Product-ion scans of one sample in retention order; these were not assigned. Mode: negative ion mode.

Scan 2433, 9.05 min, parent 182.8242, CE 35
76.990   0.02, 78.918   0.57, 80.916   0.57, 182.824   1.00

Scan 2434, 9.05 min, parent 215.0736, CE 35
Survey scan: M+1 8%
65.957   0.10, 66.965   0.20, 78.918   0.03, 80.916   0.02, 92.049   0.03, 93.053   0.03, 138.039   0.02, 142.996   0.04, 144.000   0.06, 144.008   0.05, 147.100   0.09, 148.961   0.10, 149.116   0.14, 158.007   0.02, 159.011   0.02, 174.940   0.03, 192.951   0.02, 215.074   1.00

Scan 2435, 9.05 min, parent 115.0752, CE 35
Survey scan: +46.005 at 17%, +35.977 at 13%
68.984   0.05, 71.013   0.11, 71.049   0.11, 71.951   0.05, 73.040   0.12, 74.993   0.18, 89.043   0.05, 97.930   0.07, 105.922   0.06, 115.075   1.00

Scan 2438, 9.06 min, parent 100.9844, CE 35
56.995   0.52, 58.029   0.38, 74.993   1.00

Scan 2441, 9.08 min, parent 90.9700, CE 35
50.002   0.11, 59.966   0.03, 64.018   0.01, 74.990   0.16, 75.961   0.02, 76.969   0.01, 90.970   1.00

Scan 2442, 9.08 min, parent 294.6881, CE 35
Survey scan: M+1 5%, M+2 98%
78.918   0.39, 80.916   0.23, 294.688   1.00

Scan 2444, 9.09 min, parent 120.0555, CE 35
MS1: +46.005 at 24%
61.987   0.06, 65.013   0.04, 69.044   0.02, 79.029   0.05, 80.916   0.25, 93.008   0.03, 100.886   0.02, 120.056   1.00

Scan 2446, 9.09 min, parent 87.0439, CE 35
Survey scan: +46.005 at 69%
78.067   0.04, 80.946   0.04, 87.044   1.00

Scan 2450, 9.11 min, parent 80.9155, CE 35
80.916   1.00

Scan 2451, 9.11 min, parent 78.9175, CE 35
78.918   1.00

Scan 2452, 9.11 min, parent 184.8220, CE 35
80.916   1.00, 184.822   0.87

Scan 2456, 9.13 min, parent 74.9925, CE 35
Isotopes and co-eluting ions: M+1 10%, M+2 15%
59.966   0.02, 72.992   0.01, 74.993   1.00

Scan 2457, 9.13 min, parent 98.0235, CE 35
74.910   0.04, 95.979   0.05, 98.024   1.00

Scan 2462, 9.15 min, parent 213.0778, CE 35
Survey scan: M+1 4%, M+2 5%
63.961   0.09, 64.969   0.20, 65.968   0.02, 66.965   0.01, 92.049   0.03, 93.053   0.03, 136.043   0.02, 137.047   0.01, 141.001   0.03, 142.004   0.05, 146.097   0.01, 147.100   0.07, 148.112   0.02, 149.116   0.10, 156.012   0.02, 157.015   0.02, 213.078   1.00

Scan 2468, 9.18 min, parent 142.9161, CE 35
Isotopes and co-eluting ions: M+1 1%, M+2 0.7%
50.069   0.39, 55.981   0.46, 76.013   0.37, 80.916   1.00

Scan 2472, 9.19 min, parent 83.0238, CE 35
56.000   0.01, 65.013   0.01, 83.024   1.00

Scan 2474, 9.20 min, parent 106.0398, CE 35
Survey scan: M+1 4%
59.995   0.04, 64.018   0.10, 65.013   0.16, 79.029   0.01, 87.924   0.01, 103.919   0.01, 106.040   1.00

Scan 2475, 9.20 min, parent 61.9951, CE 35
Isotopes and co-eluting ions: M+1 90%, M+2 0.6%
61.987   1.00, 61.995   0.20

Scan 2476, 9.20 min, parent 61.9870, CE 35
61.987   1.00, 61.995   0.22

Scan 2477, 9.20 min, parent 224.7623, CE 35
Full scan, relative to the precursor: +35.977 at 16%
78.918   0.03, 80.916   0.08, 215.099   0.01, 224.762   1.00

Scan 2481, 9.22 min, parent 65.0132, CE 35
64.005   0.02, 64.969   0.01, 65.013   1.00

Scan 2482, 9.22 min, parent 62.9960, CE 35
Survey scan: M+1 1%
62.996   1.00

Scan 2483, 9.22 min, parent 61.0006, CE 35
60.992   1.00

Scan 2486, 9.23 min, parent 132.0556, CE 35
64.018   0.05, 65.013   0.13, 67.029   0.69, 77.013   0.08, 81.045   0.21, 91.029   1.00, 93.000   0.11, 105.045   0.29, 128.092   0.04, 132.056   0.92

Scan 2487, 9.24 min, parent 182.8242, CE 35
78.918   0.56, 80.916   0.58, 182.824   1.00

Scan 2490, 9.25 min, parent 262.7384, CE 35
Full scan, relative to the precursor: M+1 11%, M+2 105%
78.918   0.28, 80.916   0.17, 262.739   1.00

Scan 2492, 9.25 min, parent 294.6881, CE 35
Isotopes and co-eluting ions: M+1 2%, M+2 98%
78.918   0.40, 80.916   0.23, 294.689   1.00

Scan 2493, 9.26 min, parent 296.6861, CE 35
78.918   0.23, 80.916   0.38, 296.687   1.00

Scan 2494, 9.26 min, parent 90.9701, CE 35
50.002   0.13, 59.966   0.03, 64.005   0.01, 64.018   0.02, 65.013   0.02, 66.919   0.01, 74.990   0.16, 75.961   0.02, 90.970   1.00

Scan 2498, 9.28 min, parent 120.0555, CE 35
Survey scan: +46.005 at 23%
65.013   0.03, 79.029   0.03, 80.916   0.12, 114.137   0.01, 120.056   1.00

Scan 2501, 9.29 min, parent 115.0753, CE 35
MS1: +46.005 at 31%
54.053   0.05, 59.013   0.10, 71.013   0.13, 71.049   0.12, 73.040   0.18, 74.993   0.07, 75.016   0.05, 96.926   0.06, 97.930   0.07, 106.891   0.05, 115.075   1.00

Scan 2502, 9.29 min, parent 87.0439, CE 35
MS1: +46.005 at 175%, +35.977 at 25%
52.475   0.04, 52.672   0.04, 61.493   0.04, 63.346   0.04, 68.919   0.05, 81.126   0.05, 82.810   0.05, 87.044   1.00

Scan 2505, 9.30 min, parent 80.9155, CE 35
80.916   1.00

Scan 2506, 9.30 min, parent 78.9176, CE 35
78.918   1.00

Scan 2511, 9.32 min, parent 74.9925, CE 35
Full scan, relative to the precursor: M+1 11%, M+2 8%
59.966   0.01, 74.993   1.00

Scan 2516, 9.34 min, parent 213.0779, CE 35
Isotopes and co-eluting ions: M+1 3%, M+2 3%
63.961   0.09, 64.969   0.20, 65.969   0.01, 66.965   0.01, 80.916   0.01, 92.049   0.03, 93.053   0.03, 136.043   0.03, 137.046   0.02, 141.001   0.03, 142.004   0.05, 146.096   0.01, 147.100   0.08, 148.112   0.01, 149.116   0.11, 156.012   0.01, 157.015   0.02, 213.078   1.00

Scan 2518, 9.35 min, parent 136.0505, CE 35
59.949   0.04, 62.955   0.06, 63.961   0.08, 67.029   0.08, 78.918   1.00, 93.044   0.07, 96.032   0.06, 136.051   0.10

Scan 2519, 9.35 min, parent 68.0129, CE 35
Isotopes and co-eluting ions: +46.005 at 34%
50.002   0.33, 59.947   0.01, 65.864   0.01, 65.928   0.01, 65.997   0.03, 68.013   1.00

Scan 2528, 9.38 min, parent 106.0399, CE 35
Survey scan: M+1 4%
59.995   0.04, 64.018   0.11, 65.013   0.14, 79.029   0.01, 103.919   0.02, 106.040   1.00

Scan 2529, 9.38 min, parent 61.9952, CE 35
61.987   1.00

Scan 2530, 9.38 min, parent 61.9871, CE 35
61.987   1.00, 61.995   0.20

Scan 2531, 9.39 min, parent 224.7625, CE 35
78.918   0.03, 80.916   0.08, 224.762   1.00

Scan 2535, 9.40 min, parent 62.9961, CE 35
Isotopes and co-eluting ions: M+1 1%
60.992   0.01, 62.996   1.00

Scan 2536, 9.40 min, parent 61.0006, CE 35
60.992   1.00

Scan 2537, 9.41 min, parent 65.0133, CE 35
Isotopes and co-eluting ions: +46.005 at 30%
63.961   0.01, 64.005   0.02, 64.969   0.02, 65.013   1.00

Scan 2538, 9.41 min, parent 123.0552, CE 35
58.029   0.14, 64.018   0.11, 65.013   0.12, 79.029   0.09, 81.045   1.00, 82.029   0.28, 82.040   0.10, 106.075   0.07, 123.055   1.00

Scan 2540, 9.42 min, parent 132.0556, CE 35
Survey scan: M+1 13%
64.018   0.06, 65.013   0.14, 67.029   0.68, 77.013   0.06, 81.045   0.23, 91.029   1.00, 93.000   0.06, 105.045   0.27, 110.078   0.04, 112.103   0.03, 132.056   0.85

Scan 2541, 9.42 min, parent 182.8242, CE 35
78.918   0.55, 80.916   0.56, 182.824   1.00

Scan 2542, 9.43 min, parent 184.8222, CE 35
80.916   1.00, 184.822   0.90

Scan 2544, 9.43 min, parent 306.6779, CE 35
78.918   0.39, 80.916   0.70, 202.820   0.05, 306.678   1.00

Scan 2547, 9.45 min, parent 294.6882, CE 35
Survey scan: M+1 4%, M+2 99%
78.918   0.36, 80.916   0.22, 294.689   1.00

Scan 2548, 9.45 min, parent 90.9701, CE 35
50.002   0.08, 59.966   0.01, 64.018   0.02, 68.902   0.01, 74.990   0.15, 75.961   0.02, 81.896   0.01, 82.903   0.01, 85.919   0.01, 90.970   1.00

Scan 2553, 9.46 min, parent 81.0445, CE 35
80.916   1.00

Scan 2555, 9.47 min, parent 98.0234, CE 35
55.961   0.03, 59.972   0.03, 65.889   0.03, 98.024   1.00

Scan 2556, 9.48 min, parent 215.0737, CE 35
65.957   0.12, 66.965   0.21, 78.918   0.07, 80.916   0.02, 92.049   0.03, 93.053   0.04, 138.039   0.02, 139.042   0.02, 142.996   0.04, 144.000   0.06, 144.008   0.04, 147.100   0.08, 148.961   0.04, 149.116   0.12, 158.007   0.02, 159.011   0.02, 174.941   0.01, 215.074   1.00

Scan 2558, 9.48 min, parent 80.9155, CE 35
80.916   1.00

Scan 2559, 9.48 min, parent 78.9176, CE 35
78.918   1.00

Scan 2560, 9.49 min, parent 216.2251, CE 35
65.957   0.04, 66.965   0.04, 68.964   0.03, 68.969   0.04, 78.918   1.00, 80.916   0.27, 94.980   0.03, 144.008   0.23, 146.097   0.03, 148.112   0.02, 149.962   0.02, 150.119   0.02, 158.844   0.04

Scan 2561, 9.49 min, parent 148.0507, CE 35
65.013   0.36, 74.993   0.78, 92.049   0.39, 92.967   0.10, 106.040   0.35, 127.858   0.13, 146.096   0.53, 148.051   1.00

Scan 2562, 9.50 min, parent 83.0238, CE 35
65.013   0.01, 68.000   0.01, 83.024   1.00

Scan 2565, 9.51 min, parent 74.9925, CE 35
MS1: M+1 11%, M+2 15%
59.966   0.01, 74.993   1.00

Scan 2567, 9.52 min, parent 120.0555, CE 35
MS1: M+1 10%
52.972   0.02, 61.987   0.04, 65.013   0.04, 74.089   0.02, 80.916   0.24, 83.890   0.02, 93.008   0.02, 94.992   0.03, 103.919   0.02, 120.056   1.00

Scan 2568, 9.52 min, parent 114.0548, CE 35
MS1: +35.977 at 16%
54.002   0.01, 66.034   0.02, 71.013   0.01, 72.008   0.04, 86.023   0.01, 114.055   1.00

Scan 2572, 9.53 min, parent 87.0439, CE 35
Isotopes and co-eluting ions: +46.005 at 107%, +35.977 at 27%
63.110   0.04, 65.712   0.04, 68.479   0.05, 73.869   0.04, 77.946   0.04, 87.044   1.00

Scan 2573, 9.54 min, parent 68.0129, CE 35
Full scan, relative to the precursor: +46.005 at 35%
50.002   0.32, 65.997   0.03, 68.013   1.00

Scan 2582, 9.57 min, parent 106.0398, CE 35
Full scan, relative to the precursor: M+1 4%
57.087   0.01, 59.995   0.05, 64.018   0.12, 65.013   0.17, 74.988   0.01, 103.919   0.02, 106.040   1.00

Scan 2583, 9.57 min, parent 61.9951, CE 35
61.987   1.00, 61.995   0.19

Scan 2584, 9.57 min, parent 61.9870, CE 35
61.987   1.00, 61.995   0.19

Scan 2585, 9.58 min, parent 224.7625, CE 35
78.918   0.03, 80.916   0.08, 224.762   1.00

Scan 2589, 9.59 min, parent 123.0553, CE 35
56.994   0.08, 58.029   0.15, 60.958   0.08, 60.992   0.07, 65.013   0.15, 74.902   0.07, 81.045   1.00, 82.029   0.20, 90.010   0.08, 96.044   0.09, 123.055   0.76

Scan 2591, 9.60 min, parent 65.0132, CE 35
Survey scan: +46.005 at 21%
64.005   0.03, 64.969   0.01, 65.013   1.00

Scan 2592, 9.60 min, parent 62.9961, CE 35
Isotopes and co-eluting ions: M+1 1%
60.992   0.01, 62.996   1.00

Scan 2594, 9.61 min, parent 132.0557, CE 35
50.002   0.07, 64.018   0.10, 65.013   0.16, 67.029   0.74, 77.013   0.05, 81.045   0.21, 91.029   1.00, 93.000   0.10, 99.036   0.03, 104.912   0.04, 105.045   0.34, 132.056   0.88

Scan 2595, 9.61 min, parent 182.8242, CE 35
78.918   0.54, 80.916   0.56, 182.824   1.00

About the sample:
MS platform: Q Exactive
Preparation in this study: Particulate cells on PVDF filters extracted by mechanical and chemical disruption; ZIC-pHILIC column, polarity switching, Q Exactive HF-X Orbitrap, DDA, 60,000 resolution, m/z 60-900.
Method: HILIC negative mode DDA
Run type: pooled QC
This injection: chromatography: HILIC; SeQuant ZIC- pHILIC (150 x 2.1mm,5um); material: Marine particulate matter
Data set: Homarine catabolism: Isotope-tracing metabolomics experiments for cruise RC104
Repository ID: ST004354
